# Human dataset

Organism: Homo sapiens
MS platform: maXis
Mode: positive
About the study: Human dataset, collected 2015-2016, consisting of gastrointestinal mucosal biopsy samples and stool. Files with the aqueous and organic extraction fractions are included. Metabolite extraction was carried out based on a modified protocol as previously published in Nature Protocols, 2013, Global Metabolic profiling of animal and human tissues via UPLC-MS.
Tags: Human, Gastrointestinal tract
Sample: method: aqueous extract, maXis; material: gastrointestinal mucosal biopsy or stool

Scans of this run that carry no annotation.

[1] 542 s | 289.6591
mz	98.983	102.090	140.984	166.059	170.910	170.997	178.918	180.907	181.022	182.915	184.075	185.075	196.926	199.935	200.938	214.941	237.992	240.098	256.008	257.023	258.005	271.006
Rel. Int.	16.1	33.0	17.8	14.2	21.9	14.6	17.8	17.1	21.8	19.8	100.0	19.5	30.6	25.3	15.2	22.8	24.4	25.7	25.3	14.6	23.9	15.5

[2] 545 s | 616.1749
mz	152.060	183.990	184.072	227.102	277.017	305.988	336.085	343.208	345.202	352.971	373.810	405.299	421.126	498.148	525.061	540.008	557.172	557.279	558.169	559.185	614.175	616.169
Rel. Int.	9.8	9.2	9.9	10.2	9.9	9.0	9.4	13.3	15.8	10.1	9.1	9.4	9.0	16.7	8.7	11.7	27.0	10.2	17.4	16.0	14.5	100.0

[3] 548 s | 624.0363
mz	289.945	331.953	351.961	393.970	413.978	415.975	455.986	475.992	477.987	540.006	541.010	558.018	622.029	624.031
Rel. Int.	2.1	3.0	2.1	4.7	2.8	2.5	3.6	4.0	7.0	20.2	2.3	6.1	100.0	3.4

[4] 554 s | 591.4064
mz	135.115	136.059	158.077	164.991	184.071	189.006	226.082	264.999	313.263	318.211	318.350	337.216	385.054	407.756	439.041	447.326	461.709	462.016	485.136	523.146	545.155	591.409
Rel. Int.	9.1	11.3	9.4	9.6	27.7	10.2	10.5	11.0	9.9	9.6	11.6	11.4	10.0	11.1	10.5	10.5	9.9	11.4	9.3	9.7	9.6	100.0

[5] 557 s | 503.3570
mz	98.980	104.105	109.105	125.001	166.064	181.025	184.074	193.108	199.042	221.151	232.918	240.099	273.946	314.002	336.848	355.040	366.993	367.191	385.862	398.946	404.988	503.351
Rel. Int.	7.5	26.9	7.9	25.3	8.9	19.1	32.4	7.6	7.2	7.0	7.2	20.5	8.1	7.3	7.3	8.0	6.8	7.2	9.0	7.0	7.0	100.0

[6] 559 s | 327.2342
mz	118.976	128.043	129.079	131.086	136.062	147.120	157.106	159.121	183.106	184.880	188.037	207.141	212.091	226.849	237.052	253.123	253.155	271.244	291.209	303.375	309.230	327.235
Rel. Int.	11.9	11.9	14.4	16.1	13.6	22.3	11.9	11.2	11.9	12.4	12.1	10.7	11.1	11.7	13.6	13.6	11.1	11.2	11.9	12.1	11.4	100.0

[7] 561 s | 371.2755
mz	106.072	109.102	121.104	133.099	134.988	166.014	169.030	170.109	172.015	172.986	194.930	200.157	221.950	244.091	255.974	268.270	280.818	307.952	319.003	328.218	334.179	371.276
Rel. Int.	11.0	12.5	11.2	11.6	11.2	11.2	11.0	11.7	12.8	12.3	12.3	11.6	12.5	12.6	11.7	11.4	14.8	11.6	13.2	18.4	11.2	100.0

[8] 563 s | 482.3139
mz	97.099	99.083	99.123	109.097	113.126	123.116	155.007	172.113	181.028	184.073	191.060	264.262	265.123	268.260	313.266	314.266	341.298	342.300	353.117	355.205	439.190	449.281
Rel. Int.	5.6	6.1	6.1	8.2	5.6	5.9	9.2	7.2	5.7	7.2	5.5	5.6	6.5	7.6	30.8	6.6	100.0	24.8	5.6	7.3	6.8	5.8

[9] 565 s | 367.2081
mz	91.049	105.059	119.079	131.078	133.098	135.118	145.090	147.094	155.080	160.101	175.142	186.124	202.121	215.155	216.112	216.166	242.179	253.317	288.183	349.194	367.203	367.210
Rel. Int.	43.7	64.1	46.1	100.0	69.5	50.3	81.4	70.7	44.3	61.1	92.8	41.9	45.5	43.1	41.9	46.1	46.1	47.3	86.2	62.3	60.5	60.5

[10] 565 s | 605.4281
mz	105.065	129.065	131.079	133.094	143.081	147.109	155.077	163.138	169.095	171.108	175.140	181.091	187.139	197.124	199.102	201.154	237.150	303.219	477.350	587.415	588.419	605.431
Rel. Int.	14.9	25.2	33.8	22.6	15.1	20.6	21.0	15.6	16.7	22.3	15.4	15.3	16.3	16.0	22.0	16.4	15.6	26.6	16.5	15.3	16.1	100.0

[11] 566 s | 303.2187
mz	91.050	105.064	107.081	115.048	117.064	119.080	129.064	131.079	132.083	133.095	141.063	143.078	145.094	147.110	155.077	157.095	159.108	169.092	173.125	183.107	197.123	303.219
Rel. Int.	31.5	73.9	23.0	20.8	53.8	52.8	39.7	100.0	14.4	37.5	22.5	24.5	69.9	27.0	16.6	36.0	41.4	23.3	16.1	23.9	14.1	24.9

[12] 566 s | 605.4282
mz	105.066	107.079	109.094	129.063	131.079	147.109	149.088	155.076	159.108	171.109	175.140	185.125	195.106	197.127	229.111	237.167	265.179	355.242	367.252	477.349	587.412	605.427
Rel. Int.	29.7	41.6	30.0	27.1	31.4	36.4	27.5	40.0	26.4	34.9	31.5	29.0	26.6	30.2	29.7	36.0	27.7	28.7	30.7	30.0	31.3	100.0

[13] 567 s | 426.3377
mz	109.097	112.993	121.094	131.091	135.112	144.093	159.114	169.017	175.990	179.030	220.169	223.198	247.234	255.157	265.236	312.248	324.312	325.309	365.149	367.267	368.261	426.336
Rel. Int.	10.2	5.8	9.0	6.4	9.2	14.7	7.5	19.1	5.7	6.5	6.0	8.4	9.1	8.8	10.6	12.5	21.7	10.6	7.6	13.2	7.2	100.0

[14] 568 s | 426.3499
mz	109.101	142.983	144.100	145.104	149.135	157.045	167.141	213.115	229.992	251.039	265.246	269.161	283.209	311.222	312.249	324.318	325.329	365.169	367.274	367.313	369.270	426.346
Rel. Int.	17.4	9.6	11.8	16.2	9.4	10.9	14.3	10.0	9.0	8.4	9.3	8.5	8.6	8.4	18.5	100.0	13.5	13.2	9.2	9.0	8.6	66.5

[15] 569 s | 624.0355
mz	331.954	351.961	393.971	413.975	415.973	455.989	457.979	475.994	477.988	540.005	541.011	558.017	622.031	624.034
Rel. Int.	2.5	2.9	3.5	2.9	2.9	4.2	2.2	4.6	8.3	19.1	2.8	5.1	100.0	3.3

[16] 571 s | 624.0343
mz	331.954	393.972	413.977	415.973	455.990	475.993	477.992	540.006	541.005	558.013	622.029	624.034
Rel. Int.	3.2	3.4	2.3	3.3	2.7	4.0	6.1	16.6	2.1	6.5	100.0	3.7

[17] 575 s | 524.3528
mz	104.103	124.996	166.056	184.067	185.069	258.102	341.292	342.297	506.341	524.353
Rel. Int.	24.1	10.2	2.6	100.0	6.1	3.0	9.3	2.0	5.8	12.2

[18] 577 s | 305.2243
mz	93.061	95.078	105.059	107.077	119.076	121.003	121.090	131.076	133.092	135.105	136.999	138.980	143.073	147.105	152.991	155.008	159.103	161.120	163.135	177.150	221.137	245.207
Rel. Int.	44.1	48.6	87.1	96.8	92.8	91.3	83.3	45.0	88.9	57.2	100.0	34.7	39.0	83.2	47.4	39.5	46.3	72.2	45.5	55.4	45.7	34.1

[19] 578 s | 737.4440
mz	133.073	136.056	153.094	184.053	186.989	191.990	193.107	200.139	272.158	342.121	361.162	366.132	377.183	379.146	383.170	387.224	409.694	417.228	440.216	536.714	682.051	737.441
Rel. Int.	4.2	4.4	4.6	7.9	5.3	4.9	4.9	4.3	4.9	4.4	7.2	4.7	4.7	6.5	5.7	4.3	6.2	4.7	4.5	4.4	4.3	100.0

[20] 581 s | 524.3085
mz	98.973	104.094	105.096	106.035	109.091	124.985	149.005	154.992	162.998	173.001	184.051	185.053	185.999	267.241	341.265	342.268	343.275	354.259	388.861	421.215	506.307	524.306
Rel. Int.	6.8	13.7	3.8	3.5	3.5	10.1	3.3	16.6	3.7	14.2	84.6	13.3	3.6	4.7	100.0	19.6	4.6	11.8	3.3	3.6	8.6	11.3

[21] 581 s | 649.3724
mz	95.077	101.064	112.041	184.051	208.999	244.109	301.111	312.942	327.182	364.062	369.192	375.197	376.215	463.566	469.917	476.928	513.898	591.639	637.401	646.435	646.819	649.374
Rel. Int.	3.8	3.3	3.2	16.5	4.3	3.4	3.8	3.2	3.7	3.5	4.8	3.6	3.5	3.6	3.8	3.2	3.7	3.9	3.4	4.3	3.3	100.0

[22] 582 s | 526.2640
mz	95.077	98.974	104.095	106.037	106.055	110.095	123.102	154.996	173.005	184.055	185.061	267.239	285.256	339.248	341.272	341.322	342.272	343.281	354.265	421.225	506.319	524.330
Rel. Int.	3.2	11.6	7.7	3.7	4.3	4.1	3.6	22.0	8.7	41.4	7.5	5.4	4.4	3.4	100.0	3.5	29.3	3.9	18.5	12.0	4.0	9.0

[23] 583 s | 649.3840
mz	99.984	149.009	152.983	184.057	188.090	252.116	312.122	319.945	328.982	332.949	351.110	351.192	354.111	370.133	373.175	375.210	454.310	517.135	543.125	576.691	647.034	649.384
Rel. Int.	5.7	5.4	5.7	65.4	5.8	5.2	5.2	5.4	5.2	5.5	5.6	5.5	5.9	5.7	7.5	7.8	7.0	5.9	6.2	5.4	5.5	100.0

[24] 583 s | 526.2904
mz	95.078	98.980	104.101	106.044	109.096	140.004	149.012	155.004	173.013	184.066	185.064	186.010	260.042	267.256	268.257	301.130	341.290	342.293	354.286	355.283	421.252	524.352
Rel. Int.	2.5	11.4	3.7	4.0	2.5	2.6	2.6	19.3	11.0	28.8	2.5	2.3	2.6	4.8	3.3	3.9	100.0	22.9	9.9	3.3	5.4	4.7

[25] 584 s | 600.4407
mz	117.085	133.078	136.065	146.971	169.192	177.103	184.070	241.142	257.240	293.218	301.127	319.208	325.208	339.268	341.290	341.349	342.297	368.837	415.225	421.271	456.310	478.826
Rel. Int.	16.8	28.9	15.4	13.9	20.6	63.0	18.6	13.1	29.1	14.1	31.3	16.6	20.2	31.3	100.0	13.5	23.8	13.5	18.0	14.3	13.1	12.9

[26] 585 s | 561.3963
mz	97.097	109.101	136.062	139.109	150.042	151.137	152.055	181.060	207.018	229.966	230.941	253.987	259.251	270.943	298.973	332.161	346.085	366.703	450.189	477.219	501.107	561.397
Rel. Int.	2.3	2.6	4.3	2.8	2.2	2.2	2.4	2.8	2.4	2.3	2.3	3.1	2.4	2.3	2.4	2.5	3.0	2.7	2.2	2.3	2.2	100.0

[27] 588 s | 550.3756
mz	69.017	104.105	120.966	124.998	130.082	135.118	152.052	156.965	179.957	184.070	185.069	186.077	240.102	258.109	258.202	335.141	367.314	368.330	384.066	461.257	534.375	550.378
Rel. Int.	4.4	23.7	9.8	10.4	4.2	4.2	4.5	4.2	4.2	100.0	14.4	5.3	4.5	8.8	4.8	5.1	5.9	4.5	4.6	6.9	4.2	18.8

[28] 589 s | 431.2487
mz	109.095	112.999	115.001	121.102	141.980	145.009	147.123	152.058	154.946	169.020	171.031	173.051	174.981	181.043	192.949	208.094	213.927	240.199	279.065	319.214	422.226	429.311
Rel. Int.	2.3	9.4	2.5	2.4	2.3	2.7	2.5	2.7	2.5	7.5	2.3	2.4	2.4	2.4	2.5	2.4	2.3	2.4	2.4	2.4	2.5	100.0

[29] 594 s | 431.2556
mz	91.057	95.084	112.999	115.975	132.110	136.122	154.946	169.024	185.048	195.072	229.126	239.058	240.110	264.953	268.909	301.885	307.115	323.227	333.166	399.856	411.292	429.324
Rel. Int.	11.9	11.6	64.0	12.3	12.7	11.9	14.7	50.1	11.9	11.7	12.3	19.8	12.5	11.9	13.0	14.1	11.9	13.8	13.0	13.0	12.3	100.0

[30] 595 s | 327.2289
mz	87.883	95.080	105.084	107.049	133.066	143.090	148.115	169.107	171.083	176.935	187.983	208.889	213.129	216.104	220.870	227.141	253.190	259.078	264.898	325.212	325.303	327.232
Rel. Int.	11.5	10.7	13.2	12.2	10.7	13.0	11.0	11.8	12.2	11.2	11.0	13.0	20.5	16.7	12.0	10.7	10.7	18.8	12.5	17.1	14.6	100.0

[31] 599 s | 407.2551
mz	94.988	99.079	109.104	112.998	119.099	126.981	133.007	144.071	149.040	150.064	152.065	155.082	169.026	170.031	171.037	186.020	210.969	225.050	317.205	328.220	357.846	400.766
Rel. Int.	8.6	11.2	8.8	100.0	8.3	8.0	8.6	10.5	12.6	8.9	10.2	9.9	83.6	11.9	7.9	8.2	7.9	7.9	8.9	8.3	8.2	9.2

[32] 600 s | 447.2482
mz	95.087	112.999	116.058	134.985	135.112	140.838	147.813	148.054	159.116	169.025	170.035	189.167	249.189	257.250	283.098	313.273	319.260	337.276	338.276	372.919	437.192	447.252
Rel. Int.	12.0	76.9	11.0	38.4	23.3	14.3	11.0	11.3	11.8	100.0	19.7	12.5	12.0	19.8	13.4	41.2	19.3	89.6	26.4	12.2	11.3	21.2

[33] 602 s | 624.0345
mz	289.944	331.957	393.971	413.978	415.972	455.986	475.990	477.987	540.005	541.011	558.016	622.028	624.031
Rel. Int.	2.1	3.7	5.9	4.0	3.1	3.2	3.5	7.4	15.2	2.2	5.5	100.0	4.1

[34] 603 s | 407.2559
mz	45.922	88.045	94.986	95.085	105.065	109.097	112.999	114.003	139.013	153.035	169.026	170.027	193.006	200.025	223.053	228.050	275.006	327.239	337.972	351.174	357.233	369.255
Rel. Int.	4.0	3.3	8.5	4.4	4.0	3.3	71.5	5.0	5.3	3.6	100.0	10.9	3.9	3.4	3.6	4.1	3.6	6.1	3.8	3.8	4.0	3.5

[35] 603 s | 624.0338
mz	289.944	331.954	393.972	413.976	415.972	455.987	475.993	477.991	540.006	541.008	558.020	622.030	624.035
Rel. Int.	2.1	2.3	4.6	2.1	3.3	3.1	4.6	6.1	15.0	2.2	5.9	100.0	2.9

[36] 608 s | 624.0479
mz	327.237	331.959	351.966	393.979	413.983	415.982	455.996	476.002	477.996	540.016	541.017	558.026	622.041	624.044
Rel. Int.	2.6	2.5	2.4	5.2	3.0	2.5	3.6	3.9	6.6	15.3	2.1	5.6	100.0	3.4

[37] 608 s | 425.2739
mz	94.988	95.086	104.138	109.066	109.101	113.001	123.119	139.116	141.963	151.019	151.146	167.993	169.029	170.030	171.031	187.038	239.241	257.253	313.280	314.285	315.283	339.211
Rel. Int.	2.9	7.1	2.1	2.0	2.5	58.6	2.9	2.2	2.1	3.1	2.5	2.5	91.2	4.6	2.5	10.2	5.0	5.7	100.0	24.1	2.9	2.2

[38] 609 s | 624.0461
mz	327.235	331.961	393.976	413.985	415.982	455.995	476.002	477.999	540.016	558.025	622.041	624.041
Rel. Int.	2.4	2.6	5.3	3.1	3.2	3.5	3.9	6.6	16.8	4.7	100.0	3.1

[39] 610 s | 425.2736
mz	95.094	107.043	109.105	113.001	139.021	151.152	169.029	170.033	171.035	187.040	239.238	240.252	257.253	313.278	314.283
Rel. Int.	3.4	2.1	4.5	59.4	2.1	3.9	72.2	6.7	3.4	11.0	2.4	2.2	2.4	100.0	22.7

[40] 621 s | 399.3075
mz	97.951	117.960	126.963	135.994	149.983	161.959	168.051	171.002	177.984	196.067	204.975	230.123	230.177	254.932	278.123	286.980	305.855	309.947	319.976	341.214	356.990	399.302
Rel. Int.	13.9	25.5	13.5	13.9	19.5	14.8	13.3	13.7	13.5	13.7	16.7	24.0	14.8	13.9	13.5	14.8	14.6	17.8	14.3	14.6	14.3	100.0

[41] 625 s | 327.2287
mz	91.057	107.092	109.095	121.107	135.119	153.059	167.146	184.205	186.222	187.219	193.051	199.020	212.885	229.864	230.989	232.072	261.217	265.867	283.217	298.974	325.239	327.232
Rel. Int.	11.2	18.6	11.6	11.4	10.4	13.1	12.7	11.2	34.7	10.9	12.4	11.7	10.2	11.9	12.2	12.7	10.4	11.9	17.6	10.9	11.6	100.0

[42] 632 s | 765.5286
mz	101.067	129.100	133.091	134.092	169.020	169.037	177.108	184.071	184.096	185.074	212.991	213.081	223.087	243.274	300.141	322.175	384.221	437.272	465.250	532.908	570.008	765.529
Rel. Int.	6.1	8.4	8.0	6.1	7.4	6.3	22.3	7.3	7.6	6.5	7.7	6.8	6.3	6.8	6.6	6.1	7.4	7.1	6.7	6.5	7.3	100.0

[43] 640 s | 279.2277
mz	55.912	95.082	107.087	109.098	121.097	123.112	126.961	128.065	135.116	145.097	149.020	150.026	151.935	171.070	174.905	179.150	184.919	186.956	197.098	203.183	221.899	225.121
Rel. Int.	8.4	24.1	8.6	13.6	13.3	14.7	8.1	10.9	8.1	15.1	100.0	19.9	9.8	9.1	9.0	9.1	9.6	8.1	8.1	8.1	8.5	8.2

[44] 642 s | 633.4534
mz	109.099	237.065	255.129	261.226	307.210	317.202	324.214	329.232	333.241	355.220	382.857	408.909	431.229	477.891	495.243	497.264	502.887	510.237	543.763	572.724	589.155	633.453
Rel. Int.	5.5	7.1	5.4	5.6	5.4	5.4	7.0	5.8	5.6	10.1	6.2	5.7	5.5	5.6	5.4	5.6	5.9	6.1	5.6	6.4	6.3	100.0

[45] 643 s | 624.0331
mz	289.941	331.953	351.960	393.971	413.977	455.989	475.994	477.991	540.008	558.013	622.030	624.034
Rel. Int.	2.2	2.3	2.1	4.3	2.5	3.1	3.9	7.3	17.3	5.2	100.0	3.5

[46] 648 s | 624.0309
mz	289.944	331.954	351.961	393.970	413.976	415.971	455.990	475.992	477.988	540.006	541.008	558.016	622.028	624.029
Rel. Int.	2.2	3.1	2.7	4.6	3.8	3.0	4.8	4.6	8.2	19.1	3.1	7.0	100.0	3.9

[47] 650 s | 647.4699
mz	117.071	133.089	149.072	161.118	184.069	211.131	212.969	226.016	236.123	241.199	264.278	290.002	308.141	329.226	344.925	358.972	362.835	373.895	391.859	392.316	556.285	647.472
Rel. Int.	4.8	4.6	4.6	4.7	4.3	4.3	4.5	5.0	4.7	4.7	5.0	4.8	4.6	4.6	4.6	4.3	4.8	5.2	5.4	4.7	4.6	100.0

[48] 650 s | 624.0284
mz	289.943	331.951	351.961	393.969	413.974	415.973	455.987	475.992	477.990	540.005	558.016	622.028	624.032
Rel. Int.	2.4	3.3	2.0	6.3	3.1	3.5	5.3	3.7	6.3	17.4	5.8	100.0	4.3

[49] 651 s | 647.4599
mz	175.037	184.020	184.071	209.083	212.031	223.021	231.029	238.065	252.084	259.258	265.938	266.876	295.062	302.099	306.190	308.144	321.238	326.149	351.244	351.280	455.719	647.462
Rel. Int.	5.3	6.8	14.8	5.8	6.3	5.3	5.3	9.6	8.8	6.3	5.4	5.3	5.3	5.3	5.7	27.3	7.1	9.0	6.4	5.5	6.4	100.0

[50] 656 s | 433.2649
mz	95.080	107.082	112.011	112.998	114.014	134.977	137.005	139.023	155.036	169.022	187.036	194.046	210.063	238.062	248.088	251.897	287.104	308.059	308.136	321.228	358.771	431.249
Rel. Int.	8.1	8.4	8.1	100.0	10.2	14.8	8.4	9.1	9.0	87.4	8.6	9.9	8.5	18.9	8.5	8.2	9.0	10.7	26.2	9.1	8.6	27.9

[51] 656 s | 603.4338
mz	113.004	137.042	174.004	184.087	184.975	189.003	196.013	210.035	217.026	248.912	271.188	288.116	299.196	301.142	321.227	326.892	351.248	449.243	465.217	483.833	508.471	603.433
Rel. Int.	2.6	2.6	3.6	2.6	2.7	5.1	3.7	3.6	2.6	2.7	2.8	2.7	2.9	4.2	2.8	2.6	6.5	3.5	3.1	2.6	3.2	100.0

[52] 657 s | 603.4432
mz	139.114	143.107	170.997	208.941	279.159	285.128	296.309	302.860	303.206	303.233	305.243	308.138	329.241	351.248	352.241	352.276	429.324	499.198	547.106	556.097	601.891	603.443
Rel. Int.	2.9	2.9	2.7	2.9	2.7	2.8	2.8	5.3	3.1	2.6	4.1	3.4	2.7	10.4	3.7	2.9	3.0	2.8	2.9	3.2	2.9	100.0

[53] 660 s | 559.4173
mz	107.092	115.962	123.120	150.949	166.925	185.124	196.159	240.110	280.875	281.101	292.146	333.013	338.254	343.236	350.005	351.259	357.163	381.055	386.862	450.384	486.827	559.417
Rel. Int.	2.7	2.5	4.2	2.9	3.1	2.6	3.3	2.5	2.5	2.5	2.8	2.6	2.9	2.8	2.9	2.6	2.5	2.7	3.0	3.2	2.7	100.0

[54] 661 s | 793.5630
mz	120.078	126.055	129.099	168.957	172.077	184.071	198.930	199.034	216.087	251.119	345.132	369.281	435.106	437.199	448.761	470.291	489.206	513.327	544.886	605.542	619.311	793.564
Rel. Int.	13.1	8.1	11.2	9.6	9.4	8.2	8.8	7.9	9.1	7.9	8.2	8.2	9.1	9.2	9.7	8.7	8.8	10.1	8.1	9.2	8.1	100.0

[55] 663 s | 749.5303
mz	113.006	129.107	133.085	159.085	165.105	184.072	186.075	186.925	218.091	288.971	327.224	339.181	339.273	341.039	341.301	395.246	438.511	444.145	447.247	451.231	508.392	749.532
Rel. Int.	4.0	4.1	4.0	5.1	4.4	16.4	4.0	3.9	3.8	3.8	3.9	3.9	5.3	4.7	4.2	3.8	3.9	4.2	6.3	4.9	4.3	100.0

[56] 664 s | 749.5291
mz	127.087	159.107	169.033	184.070	201.945	211.099	240.952	281.121	286.980	325.285	351.245	354.796	381.264	387.182	391.168	403.197	487.260	508.231	605.302	659.383	674.072	749.530
Rel. Int.	3.6	3.0	2.9	5.2	2.9	3.1	2.8	3.0	3.1	3.4	3.4	2.9	2.8	3.1	2.9	2.8	2.8	3.4	2.8	3.2	3.0	100.0

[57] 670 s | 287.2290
mz	105.066	117.067	119.083	121.061	121.099	128.056	131.082	133.098	135.075	143.081	145.096	157.097	159.114	161.090	161.128	165.121	173.128	175.145	177.117	199.139	269.221	287.230
Rel. Int.	63.6	26.4	25.1	18.3	19.3	18.6	100.0	38.8	29.3	24.9	22.2	33.3	23.6	32.6	17.0	23.8	16.9	24.0	20.5	18.6	30.3	92.8

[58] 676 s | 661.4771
mz	117.050	124.985	133.083	136.062	169.026	169.193	193.189	213.042	244.999	259.254	291.236	306.231	308.297	310.991	332.165	334.167	337.160	339.153	354.118	355.209	383.163	661.479
Rel. Int.	1.0	1.0	1.1	1.0	1.4	1.9	1.1	1.0	1.1	1.2	1.4	1.0	1.0	1.4	1.2	1.8	2.5	1.0	1.0	1.1	1.2	100.0

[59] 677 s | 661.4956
mz	135.085	136.060	150.961	152.057	178.113	187.041	205.109	249.051	272.071	276.069	332.173	337.184	337.205	341.304	346.220	386.836	475.272	483.283	503.139	629.434	633.680	661.494
Rel. Int.	1.1	1.1	1.1	1.4	1.1	1.6	1.1	1.5	1.1	1.1	1.2	1.3	2.0	1.4	1.2	1.0	1.3	1.2	1.0	1.1	1.1	100.0

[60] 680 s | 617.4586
mz	164.999	165.948	180.135	207.038	269.942	278.107	278.883	289.937	290.923	291.938	334.169	337.167	393.970	413.979	415.973	455.996	475.987	477.982	540.002	557.174	558.012	617.460
Rel. Int.	1.9	2.0	2.0	2.7	2.8	2.0	2.1	2.7	2.9	3.3	2.6	2.1	4.9	5.5	3.3	2.4	6.3	4.3	7.2	6.0	4.6	100.0
